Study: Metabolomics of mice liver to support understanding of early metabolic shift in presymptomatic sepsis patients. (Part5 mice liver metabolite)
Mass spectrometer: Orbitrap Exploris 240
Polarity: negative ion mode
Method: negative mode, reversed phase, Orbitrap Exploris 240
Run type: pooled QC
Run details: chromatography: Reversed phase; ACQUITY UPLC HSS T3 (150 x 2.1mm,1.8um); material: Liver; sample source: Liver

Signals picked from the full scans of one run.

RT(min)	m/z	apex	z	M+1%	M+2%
5.72	119.907	1.1e5	-	-	-
5.72	201.889	1.1e5	-	-	-
5.72	238.875	1.0e5	-	-	-
5.72	148.879	9.5e4	-	-	-
5.72	231.135	8.6e4	-	-	-
5.72	129.867	8.2e4	-	-	-
5.72	187.873	8.1e4	-	-	-
5.72	223.902	8.1e4	-	-	-
5.72	346.162	7.4e4	-	-	-
5.72	293.885	7.4e4	-	-	-
5.72	248.904	7.3e4	-	-	-
5.72	228.846	7.3e4	-	-	-
5.72	91.912	7.1e4	-	-	-
5.72	199.899	6.8e4	-	-	-
5.72	213.873	6.4e4	-	-	-
5.72	199.805	6.3e4	-	-	-
5.72	165.844	6.1e4	-	-	-
5.72	283.856	5.7e4	-	-	-
5.72	203.886	5.6e4	-	-	-
5.72	279.906	5.4e4	-	-	-
5.72	224.895	5.3e4	-	-	-
5.72	163.897	5.1e4	-	-	-
5.72	189.870	4.9e4	-	-	-
5.72	242.887	4.7e4	-	-	-
5.72	656.715	4.6e4	-	-	-
5.72	230.843	4.4e4	-	-	-
5.72	122.894	4.1e4	-	-	-
5.72	159.896	3.8e4	-	-	-
5.72	285.853	3.8e4	-	-	-
5.74	219.845	2.7e5	-	-	-
5.74	231.871	9.6e4	-	-	-
5.74	265.851	6.0e4	-	-	-
5.74	233.861	5.3e4	-	-	-
5.74	267.848	4.9e4	-	-	-
5.74	289.934	4.5e4	-	-	-
5.74	235.858	4.4e4	-	-	-
5.74	240.872	4.1e4	-	-	-
5.75	221.842	1.7e5	-	-	-
5.75	238.858	1.0e5	-	-	-
5.75	197.890	9.7e4	-	-	-
5.75	338.136	5.8e4	-	-	-
5.75	275.880	5.7e4	-	-	-
5.75	242.852	4.1e4	-	-	-
5.76	727.342	8.2e4	-	-	-
5.76	157.899	4.9e4	-	-	-
5.77	279.135	2.5e5	-	-	-
5.77	101.934	6.3e4	-	-	-
5.77	252.916	4.6e4	-	-	-
5.77	277.119	4.5e4	-	-	-
5.78	358.198	1.3e5	1	24	-
5.78	273.109	7.6e4	-	-	-
5.79	259.130	2.3e5	-	-	-
5.79	345.973	1.9e5	-	-	-
5.79	272.024	1.8e5	-	-	-
5.79	318.029	1.6e5	-	-	-
5.79	281.099	1.4e5	-	-	-
5.79	378.945	1.3e5	-	-	-
5.79	380.942	1.3e5	-	-	-
5.79	288.067	1.2e5	-	-	-
5.79	421.209	1.1e5	-	-	-
5.79	329.998	1.0e5	-	-	-
5.79	417.953	1.0e5	-	-	-
5.79	286.091	1.0e5	-	-	-
5.79	304.996	9.8e4	-	-	-
5.79	301.026	8.6e4	-	-	-
5.79	244.100	8.0e4	-	-	-
5.79	386.016	7.7e4	-	-	-
5.79	365.974	7.2e4	-	-	-
5.79	367.003	6.0e4	-	-	-
5.79	346.962	5.5e4	-	-	-
5.79	403.069	5.1e4	-	-	-
5.79	366.982	4.6e4	-	-	-
5.79	382.939	4.5e4	-	-	-
5.79	98.907	4.0e4	-	-	-
5.79	269.019	3.8e4	-	-	-
5.80	136.863	1.2e5	-	-	-
5.80	380.031	1.1e5	-	-	-
5.80	309.997	1.1e5	-	-	-
5.80	370.002	1.1e5	-	-	-
5.80	359.974	9.4e4	-	-	-
5.80	380.183	8.9e4	-	-	-
5.80	350.172	7.3e4	-	-	-
5.80	385.008	6.6e4	-	-	-
5.80	361.971	5.5e4	-	-	-
5.80	589.286	4.6e4	-	-	-
5.81	247.112	2.1e5	-	-	-
5.81	382.101	1.0e5	-	-	-
5.81	272.162	4.5e4	-	-	-
5.83	286.177	7.4e4	-	-	-
5.83	374.981	6.0e4	-	-	-
5.84	311.974	6.8e4	-	-	-
5.84	169.925	5.1e4	-	-	-
5.84	453.787	4.9e4	-	-	-
5.85	245.114	1.9e5	-	-	-
5.85	366.016	1.3e5	-	-	-
5.85	355.987	1.1e5	-	-	-
5.85	345.958	1.0e5	-	-	-
5.85	227.104	9.0e4	-	-	-
5.85	213.915	9.0e4	-	-	-
5.85	153.913	4.8e4	-	-	-
5.85	226.900	3.9e4	-	-	-
5.86	327.986	2.5e5	-	-	-
5.86	371.230	1.9e5	-	-	-
5.86	338.015	1.4e5	-	-	-
5.86	301.050	1.2e5	-	-	-
5.86	300.041	7.5e4	-	-	-
5.86	290.013	6.4e4	-	-	-
5.86	303.050	5.1e4	-	-	-
5.86	847.407	3.7e4	-	-	-
5.87	164.836	1.8e5	-	-	-
5.87	291.021	6.8e4	-	-	-
5.87	446.980	4.4e4	-	-	-
5.88	345.128	9.9e4	-	-	-
5.88	288.157	9.5e4	-	-	-
5.88	322.020	9.1e4	-	-	-
5.89	330.052	2.5e5	-	-	-
5.89	356.000	2.0e5	-	-	-
5.89	587.245	1.4e5	2	46	-
5.89	304.130	1.3e5	-	-	-
5.89	357.997	1.0e5	-	-	-
5.89	331.061	6.6e4	-	-	-
5.89	302.161	6.5e4	-	-	-
5.91	239.903	1.7e5	-	-	-
5.91	279.084	1.2e5	-	-	-
5.91	223.840	3.7e4	-	-	-
5.92	459.171	5.7e4	-	-	-
5.92	123.878	4.9e4	-	-	-
5.92	381.155	4.6e4	-	-	-
5.93	257.913	8.2e4	-	-	-
5.93	497.237	7.6e4	-	-	-
5.93	187.873	6.0e4	-	-	-
5.93	210.885	5.1e4	-	-	-
5.94	358.198	8.1e4	-	-	-
5.94	343.130	6.4e4	-	-	-
5.94	212.882	3.9e4	-	-	-
5.95	374.078	2.2e5	-	-	-
5.95	364.049	2.1e5	-	-	-
5.95	354.021	2.0e5	-	-	-
5.95	311.107	1.2e5	-	-	-
5.95	356.017	1.2e5	-	-	-
5.95	240.855	7.7e4	-	-	-
5.95	329.081	5.4e4	-	-	-
5.95	355.028	5.2e4	-	-	-
5.96	538.165	1.7e5	-	-	-
5.96	286.177	4.5e4	-	-	-
5.97	699.424	1.5e5	2	64	-
5.97	345.178	5.5e4	-	-	-
5.98	241.119	1.0e5	-	-	-
5.98	788.864	8.9e4	-	-	-
5.98	358.047	8.3e4	-	-	-
5.98	313.049	7.4e4	-	-	-
5.98	281.112	6.9e4	-	-	-
5.98	348.018	6.7e4	-	-	-
5.98	373.123	5.4e4	-	-	-
5.98	383.995	3.8e4	-	-	-
5.98	349.026	3.7e4	-	-	-
6.00	350.172	9.5e4	-	-	-
6.00	330.204	6.9e4	-	-	-
6.00	133.907	5.0e4	-	-	-
6.01	407.157	2.5e5	-	-	-
6.01	267.081	6.1e4	-	-	-
6.01	458.226	5.9e4	-	-	-
6.01	391.946	4.3e4	-	-	-
6.02	130.087	1.2e5	-	-	-
6.02	344.031	9.3e4	-	-	-
6.02	267.096	8.2e4	-	-	-
6.02	345.039	5.3e4	-	-	-
6.02	299.034	4.7e4	-	-	-
6.03	414.186	1.6e5	-	-	-
6.03	332.125	1.1e5	-	-	-
6.03	582.191	9.8e4	-	-	-
6.03	130.875	4.5e4	-	-	-
6.04	843.495	2.0e5	1	47	-
6.04	128.878	1.9e5	-	-	-
6.04	227.140	1.7e5	1	15	-
6.04	240.136	4.9e4	-	-	-
6.05	172.868	1.7e5	-	-	-
6.05	321.985	1.6e5	-	-	-
6.05	536.200	1.1e5	-	-	-
6.05	332.014	1.1e5	-	-	-
6.05	734.385	1.0e5	1	37	-
6.05	357.961	9.0e4	-	-	-
6.05	199.109	6.4e4	-	-	-
6.05	373.173	4.9e4	-	-	-
6.05	361.155	4.3e4	-	-	-
6.06	350.021	1.0e5	-	-	-
6.06	375.968	6.3e4	-	-	-
6.06	407.143	5.1e4	-	-	-
6.06	359.958	5.1e4	-	-	-
6.06	438.073	4.9e4	-	-	-
6.06	351.028	4.5e4	-	-	-
6.07	339.992	8.2e4	-	-	-
6.08	256.955	1.2e5	-	-	-
6.08	715.419	1.0e5	2	71	-
6.08	423.037	7.7e4	-	-	-
6.08	334.144	7.6e4	-	-	-
6.08	320.128	7.3e4	-	-	-
6.08	378.039	5.8e4	-	-	-
6.10	170.871	2.6e5	-	-	-
6.10	193.877	1.1e5	-	-	-
